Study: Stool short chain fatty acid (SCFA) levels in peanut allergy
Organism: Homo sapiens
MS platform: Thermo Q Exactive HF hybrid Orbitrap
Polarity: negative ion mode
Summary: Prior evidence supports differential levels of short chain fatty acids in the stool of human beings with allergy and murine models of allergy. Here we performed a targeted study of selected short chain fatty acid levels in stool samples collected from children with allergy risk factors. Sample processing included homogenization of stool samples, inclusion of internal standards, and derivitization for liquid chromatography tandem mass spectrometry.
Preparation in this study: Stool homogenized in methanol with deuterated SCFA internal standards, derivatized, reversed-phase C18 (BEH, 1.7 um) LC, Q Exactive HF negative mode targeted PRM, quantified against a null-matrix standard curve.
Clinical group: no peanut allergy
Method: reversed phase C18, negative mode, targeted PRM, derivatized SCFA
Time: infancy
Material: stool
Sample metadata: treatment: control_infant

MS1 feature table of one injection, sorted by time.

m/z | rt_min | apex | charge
267.8871 | 8.59 | 6.1e3 | -
278.9713 | 8.60 | 5.1e3 | -
275.1154 | 8.61 | 1.8e4 | -
265.8512 | 8.61 | 8.5e3 | -
235.8625 | 8.61 | 1.1e4 | -
173.0813 | 8.61 | 1.1e4 | -
174.9968 | 8.62 | 2.1e4 | -
181.0160 | 8.63 | 8.9e3 | -
290.0398 | 8.63 | 7.8e3 | -
269.9065 | 8.63 | 6.4e3 | -
470.2054 | 8.63 | 5.9e3 | -
460.8575 | 8.63 | 5.4e3 | -
444.8917 | 8.63 | 5.1e3 | -
380.9233 | 8.63 | 5.3e3 | -
249.9050 | 8.63 | 5.3e3 | -
166.9072 | 8.63 | 5.0e3 | -
456.1280 | 8.63 | 3.3e4 | -
447.2219 | 8.63 | 1.8e4 | 1
199.8990 | 8.63 | 1.0e4 | -
489.0003 | 8.63 | 7.2e3 | -
223.2013 | 8.64 | 1.3e4 | -
204.9366 | 8.64 | 6.2e3 | -
489.0318 | 8.64 | 1.1e4 | -
471.0589 | 8.64 | 1.1e4 | -
193.9262 | 8.64 | 7.3e3 | -
177.9516 | 8.64 | 6.0e3 | -
157.0862 | 8.64 | 5.6e3 | -
483.9973 | 8.65 | 3.6e4 | -
441.0781 | 8.65 | 2.4e4 | -
346.1372 | 8.65 | 2.2e4 | -
472.0841 | 8.65 | 2.1e4 | -
491.0708 | 8.65 | 2.0e4 | -
485.0741 | 8.65 | 1.7e4 | -
477.0761 | 8.65 | 1.0e4 | -
294.1100 | 8.65 | 9.8e3 | -
457.1316 | 8.65 | 8.5e3 | -
486.0236 | 8.65 | 6.8e3 | -
469.0307 | 8.65 | 1.4e4 | -
234.0521 | 8.65 | 1.3e4 | -
467.0326 | 8.65 | 1.3e4 | -
374.0877 | 8.65 | 9.3e3 | -
436.0866 | 8.65 | 8.9e3 | -
424.1538 | 8.65 | 6.5e3 | -
348.1341 | 8.65 | 6.2e3 | -
207.9184 | 8.65 | 5.7e3 | -
491.0273 | 8.65 | 5.1e3 | -
378.1480 | 8.66 | 2.7e4 | 1
409.0673 | 8.66 | 1.3e4 | -
447.0623 | 8.66 | 1.3e4 | -
446.1358 | 8.66 | 5.3e3 | -
380.2377 | 8.67 | 2.0e4 | -
193.9318 | 8.67 | 9.2e3 | -
493.0677 | 8.67 | 7.2e3 | -
415.8671 | 8.67 | 5.6e3 | -
487.0315 | 8.67 | 8.9e3 | -
227.9666 | 8.67 | 6.7e3 | -
214.9484 | 8.67 | 5.2e3 | -
280.9385 | 8.67 | 5.1e3 | -
187.9413 | 8.68 | 1.4e4 | -
166.9259 | 8.68 | 6.7e3 | -
485.9949 | 8.68 | 2.6e4 | -
307.1416 | 8.68 | 1.7e4 | -
201.9320 | 8.68 | 1.0e4 | -
196.9465 | 8.68 | 8.3e3 | -
219.9311 | 8.68 | 6.1e3 | -
236.9792 | 8.68 | 5.9e3 | -
343.9065 | 8.69 | 2.4e4 | -
180.9290 | 8.69 | 1.1e4 | -
219.9230 | 8.69 | 9.1e3 | -
241.1324 | 8.69 | 8.9e3 | -
166.0137 | 8.69 | 5.5e3 | -
248.8911 | 8.69 | 5.1e3 | -
215.0097 | 8.69 | 2.4e4 | -
171.0194 | 8.69 | 6.3e3 | -
417.1170 | 8.70 | 8.2e3 | -
301.9347 | 8.70 | 6.1e3 | -
413.2012 | 8.70 | 5.9e3 | -
317.8925 | 8.70 | 5.4e3 | -
414.1573 | 8.70 | 5.0e3 | -
256.9373 | 8.70 | 5.0e3 | -
174.9975 | 8.71 | 2.1e4 | -
235.9919 | 8.71 | 1.2e4 | -
181.0168 | 8.71 | 1.0e4 | -
183.9126 | 8.71 | 5.4e3 | -
205.8394 | 8.71 | 1.5e4 | -
482.8779 | 8.71 | 6.0e3 | -
198.0929 | 8.72 | 1.9e4 | -
400.9098 | 8.72 | 6.8e3 | -
308.9075 | 8.72 | 5.5e3 | -
342.8733 | 8.72 | 5.0e3 | -
213.0150 | 8.73 | 2.9e4 | -
268.8688 | 8.73 | 8.5e3 | -
199.8991 | 8.73 | 5.8e3 | -
210.9295 | 8.74 | 5.1e3 | -
261.9200 | 8.74 | 5.1e3 | -
217.1636 | 8.74 | 1.2e4 | -
199.8987 | 8.75 | 7.9e3 | -
272.9545 | 8.75 | 5.9e3 | -
488.8294 | 8.76 | 1.1e4 | -
211.0973 | 8.76 | 9.6e3 | -
242.8755 | 8.76 | 7.9e3 | -
309.8568 | 8.76 | 1.1e4 | -
350.8588 | 8.76 | 7.3e3 | -
208.0725 | 8.76 | 6.5e3 | -
368.8901 | 8.77 | 2.9e4 | -
181.0155 | 8.77 | 9.9e3 | -
339.8850 | 8.77 | 8.6e3 | -
243.0110 | 8.77 | 5.9e3 | -
176.8835 | 8.77 | 5.4e3 | -
386.8629 | 8.77 | 5.2e3 | -
356.1119 | 8.77 | 5.2e3 | -
280.0942 | 8.77 | 1.6e4 | -
174.9158 | 8.77 | 6.1e3 | -
173.1178 | 8.77 | 5.3e3 | -
215.8683 | 8.77 | 2.6e4 | -
204.9366 | 8.77 | 5.4e3 | -
166.9547 | 8.77 | 5.2e3 | -
174.9963 | 8.78 | 2.1e4 | -
235.9901 | 8.78 | 1.3e4 | -
236.0677 | 8.78 | 7.9e3 | -
416.8473 | 8.78 | 5.9e3 | -
207.9841 | 8.78 | 5.1e3 | -
199.8985 | 8.80 | 7.9e3 | -
453.9271 | 8.80 | 5.4e3 | -
174.9143 | 8.80 | 2.2e4 | -
301.9185 | 8.80 | 2.1e4 | -
436.8777 | 8.80 | 1.5e4 | -
235.8616 | 8.80 | 1.4e4 | -
174.0015 | 8.80 | 7.4e3 | -
411.8553 | 8.80 | 5.9e3 | -
487.2379 | 8.80 | 5.4e3 | -
345.9021 | 8.81 | 2.0e4 | -
282.9539 | 8.81 | 8.3e3 | -
249.9193 | 8.81 | 6.4e3 | -
239.1289 | 8.81 | 6.1e3 | -
164.8967 | 8.81 | 5.8e3 | -
495.8468 | 8.82 | 8.1e3 | -
334.8809 | 8.82 | 5.2e3 | -
267.8733 | 8.82 | 1.4e4 | -
309.8704 | 8.82 | 6.5e3 | -
233.9665 | 8.83 | 8.6e3 | -
181.0167 | 8.83 | 8.4e3 | -
470.2052 | 8.83 | 6.8e3 | -
394.8874 | 8.83 | 1.0e4 | -
366.8879 | 8.84 | 5.9e3 | -
174.9973 | 8.84 | 1.9e4 | -
156.8945 | 8.85 | 6.3e3 | -
234.0521 | 8.85 | 5.9e3 | -
237.9076 | 8.85 | 5.4e3 | -
458.1801 | 8.86 | 7.2e3 | -
388.8745 | 8.86 | 5.9e3 | -
261.9200 | 8.86 | 5.1e3 | -
472.1592 | 8.86 | 3.0e4 | 1
165.8937 | 8.86 | 1.3e4 | -
390.8750 | 8.86 | 1.3e4 | -
214.0185 | 8.86 | 1.3e4 | -
281.0031 | 8.86 | 9.0e3 | -
328.0049 | 8.86 | 6.4e3 | -
307.0875 | 8.86 | 6.2e3 | -
227.1288 | 8.86 | 5.5e3 | -
222.8858 | 8.87 | 5.4e3 | -
342.8252 | 8.87 | 5.0e3 | -
174.9970 | 8.87 | 1.8e4 | -
294.1100 | 8.87 | 7.6e3 | -
334.1526 | 8.87 | 7.4e3 | -
205.0116 | 8.87 | 6.5e3 | -
207.9758 | 8.87 | 5.0e3 | -
307.8909 | 8.88 | 1.3e4 | -
261.0995 | 8.88 | 6.2e3 | -
327.1103 | 8.88 | 5.6e3 | -
307.1053 | 8.88 | 5.1e3 | -
422.9454 | 8.88 | 5.1e3 | -
199.8990 | 8.88 | 7.9e3 | -
207.9184 | 8.88 | 5.7e3 | -
174.9149 | 8.89 | 1.9e4 | -
441.8932 | 8.89 | 5.3e3 | -
410.8784 | 8.90 | 5.3e3 | -
220.9127 | 8.90 | 5.0e3 | -
363.8763 | 8.90 | 6.5e3 | -
174.9973 | 8.90 | 1.8e4 | -
322.1413 | 8.91 | 1.7e4 | -
215.0096 | 8.91 | 1.5e4 | -
217.1635 | 8.91 | 9.9e3 | -
174.9150 | 8.92 | 1.7e4 | -
383.1559 | 8.92 | 8.0e3 | -
323.9386 | 8.93 | 5.1e3 | -
222.0883 | 8.93 | 1.8e4 | -
356.8311 | 8.93 | 8.0e3 | -
377.2187 | 8.93 | 6.6e3 | -
443.1329 | 8.93 | 5.8e3 | -
325.8626 | 8.94 | 9.1e3 | -
171.0194 | 8.94 | 5.8e3 | -
469.1096 | 8.94 | 1.6e4 | -
159.1019 | 8.94 | 9.1e3 | -
382.0899 | 8.94 | 8.8e3 | -
402.1191 | 8.94 | 5.2e3 | -
316.8750 | 8.94 | 5.1e3 | -
174.9960 | 8.94 | 2.0e4 | -
181.0160 | 8.94 | 9.6e3 | -
324.9430 | 8.94 | 5.0e3 | -
